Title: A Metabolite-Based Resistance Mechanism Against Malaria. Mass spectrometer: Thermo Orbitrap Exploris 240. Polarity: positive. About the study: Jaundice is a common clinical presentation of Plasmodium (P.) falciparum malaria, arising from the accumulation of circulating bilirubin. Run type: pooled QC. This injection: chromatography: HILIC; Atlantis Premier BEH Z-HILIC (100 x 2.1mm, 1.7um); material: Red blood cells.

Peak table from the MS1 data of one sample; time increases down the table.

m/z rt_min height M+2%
281.1492 4.07 6.5e4 -
195.1224 4.10 4.5e5 -
123.0551 4.10 1.9e5 -
160.1286 4.10 8.1e4 -
130.1588 4.11 2.6e5 -
83.0602 4.15 2.4e5 -
206.1206 4.16 1.0e5 -
137.0456 4.18 4.1e5 -
101.0595 4.18 2.9e5 -
263.1386 4.18 1.2e5 -
287.1538 4.18 8.8e4 -
127.0725 4.18 8.3e4 -
269.0877 4.19 3.9e5 -
374.3008 4.19 3.3e5 -
118.0860 4.19 3.1e5 -
273.1383 4.19 1.6e5 -
201.9754 4.19 1.3e5 -
313.1250 4.19 1.1e5 -
651.1445 4.19 1.1e5 -
259.1226 4.19 7.5e4 -
146.9801 4.19 7.0e4 -
107.9666 4.19 7.0e4 -
291.0696 4.21 1.6e5 -
393.3384 4.21 1.0e5 -
112.0503 4.21 9.4e4 -
272.2329 4.21 6.0e4 -
375.3211 4.22 2.0e5 -
307.0434 4.22 1.6e5 -
144.9819 4.22 1.4e5 -
160.1287 4.22 1.4e5 -
161.1301 4.22 9.5e4 -
174.1485 4.22 7.4e4 -
160.1295 4.24 2.0e5 -
194.1172 4.24 1.8e5 -
195.1224 4.25 4.6e5 -
151.1439 4.25 4.3e5 -
654.1309 4.25 6.5e4 -
388.3164 4.25 5.9e4 -
130.1588 4.27 2.6e5 -
162.1396 4.27 8.1e4 -
123.9405 4.27 6.6e4 -
194.1172 4.29 1.9e5 -
122.0962 4.33 9.6e4 -
134.0810 4.36 6.1e4 -
90.0911 4.38 5.5e5 -
85.0758 4.44 1.7e5 -
171.1489 4.47 2.7e5 -
365.1272 4.53 9.7e4 -
239.1486 4.55 5.3e5 -
118.0860 4.56 2.9e5 -
260.1236 4.58 7.8e4 -
130.1588 4.61 2.7e5 -
707.4898 4.61 8.2e4 -
194.1171 4.62 1.7e5 -
246.0903 4.70 5.5e5 -
152.0564 4.70 2.2e5 -
660.2130 4.70 6.3e4 -
268.0723 4.70 6.2e4 -
139.1188 4.72 2.0e5 -
382.1789 4.72 5.9e4 -
86.0962 4.73 4.6e5 -
188.1279 4.73 1.3e5 -
166.0919 4.73 6.4e4 -
170.1173 4.75 1.8e5 -
284.0461 4.75 7.3e4 -
788.2772 4.76 9.0e4 -
495.3421 4.78 1.2e5 -
166.0799 4.79 1.0e5 -
663.4523 4.79 6.9e4 -
387.0843 4.79 6.5e4 -
106.0860 4.81 2.6e5 -
302.1164 4.81 2.5e5 -
190.0860 4.81 1.0e5 -
60.0443 4.83 5.5e5 -
196.0939 4.83 2.3e5 -
787.2744 4.83 1.6e5 -
367.1429 4.83 6.6e4 -
121.0839 4.84 3.8e5 -
166.0897 4.84 2.4e5 -
281.1491 4.84 1.4e5 -
167.0830 4.84 1.4e5 -
166.0921 4.84 1.2e5 -
132.0969 4.84 8.5e4 -
336.1695 4.84 7.9e4 -
159.1126 4.86 7.0e4 -
166.0934 4.86 6.9e4 -
131.0490 4.87 1.2e5 -
210.0496 4.89 9.0e4 -
288.2530 4.89 6.6e4 -
79.0210 4.90 5.7e5 -
205.1197 4.90 2.9e5 -
132.0984 4.90 2.6e5 -
212.1060 4.90 1.1e5 -
155.0796 4.90 7.1e4 -
268.0111 4.90 6.7e4 -
409.0663 4.90 5.9e4 -
171.1028 4.92 4.3e5 -
149.0595 4.92 2.5e5 -
619.1627 4.92 1.6e5 -
103.0541 4.92 9.4e4 -
186.1486 4.92 9.2e4 -
783.2608 4.92 8.6e4 -
298.2735 4.92 7.4e4 -
341.2428 4.92 7.3e4 -
137.0707 4.93 2.3e5 -
204.1355 4.93 8.5e4 -
60.0443 4.98 4.6e5 -
132.0984 4.98 3.0e5 -
85.0283 4.98 1.8e5 -
120.1017 4.99 7.7e4 -
204.1309 5.02 3.5e5 -
240.1227 5.02 1.7e5 -
204.1105 5.02 1.5e5 -
204.1613 5.02 1.0e5 -
204.1060 5.02 9.8e4 -
205.1197 5.06 4.6e5 -
76.0391 5.06 3.2e5 -
204.1124 5.06 2.4e5 -
162.1123 5.06 6.5e4 -
132.0986 5.07 4.5e5 -
85.0267 5.07 8.3e4 -
769.2516 5.07 6.5e4 -
132.1047 5.09 4.7e5 -
158.1173 5.09 3.8e5 -
145.0494 5.09 1.5e5 -
100.1119 5.09 1.2e5 -
132.1221 5.09 6.9e4 -
407.2382 5.10 1.1e5 -
173.1282 5.10 1.1e5 -
243.1700 5.10 1.1e5 -
319.1158 5.10 1.0e5 -
275.0533 5.10 9.4e4 -
234.0267 5.10 9.1e4 -
132.1080 5.10 7.4e4 -
133.0988 5.12 2.6e5 -
461.3578 5.12 2.4e5 -
204.0818 5.12 9.8e4 -
754.2870 5.12 9.8e4 -
794.5465 5.12 8.6e4 -
269.0877 5.12 8.0e4 -
156.1130 5.12 6.4e4 -
206.1294 5.13 4.0e5 -
76.0392 5.13 3.3e5 -
85.0279 5.13 1.2e5 -
745.2748 5.13 7.5e4 -
138.1155 5.15 2.2e5 -
90.0911 5.15 1.3e5 -
100.1119 5.15 1.1e5 -
447.2021 5.15 7.4e4 -
319.2223 5.15 6.0e4 -
244.1904 5.15 5.9e4 -
132.0985 5.16 5.4e5 -
205.1197 5.16 4.5e5 -
132.1062 5.16 2.2e5 -
116.0704 5.16 1.1e5 -
341.0978 5.16 5.8e4 -
307.0435 5.18 1.0e5 -
195.1224 5.19 3.8e5 -
204.0875 5.19 6.2e4 -
700.1371 5.23 7.9e4 -
60.0443 5.24 3.6e5 -
706.2182 5.24 7.5e4 -
204.1350 5.26 1.5e5 -
100.1119 5.26 1.3e5 -
111.0915 5.27 3.3e5 -
76.0391 5.27 3.0e5 -
186.9808 5.27 8.4e4 -
242.0788 5.27 6.2e4 -
202.1436 5.29 1.9e5 -
374.3007 5.29 1.3e5 -
707.4897 5.29 8.6e4 -
195.1224 5.30 4.0e5 -
204.1177 5.30 4.0e5 -
144.1016 5.30 2.4e5 -
184.9853 5.32 2.0e5 -
194.1172 5.32 1.9e5 -
159.1489 5.32 1.1e5 -
171.1489 5.33 3.0e5 -
201.1314 5.33 1.2e5 -
142.0861 5.33 9.6e4 -
192.1228 5.35 4.4e5 -
260.1059 5.36 9.1e4 -
262.0853 5.36 7.0e4 -
166.0860 5.38 2.3e5 -
330.0879 5.40 1.0e5 -
76.0391 5.41 2.9e5 -
243.2792 5.41 8.1e4 -
83.0602 5.43 2.1e5 -
123.0551 5.44 1.9e5 -
461.3578 5.47 1.8e5 -
260.1237 5.47 1.4e5 -
133.0987 5.47 1.4e5 -
217.1544 5.47 7.7e4 -
60.0443 5.50 2.7e5 -
84.0806 5.50 6.5e4 -
754.2875 5.50 6.4e4 -
173.1282 5.52 6.7e4 -
74.0963 5.53 5.6e5 -
76.0392 5.53 3.4e5 -
116.0817 5.53 1.0e5 -
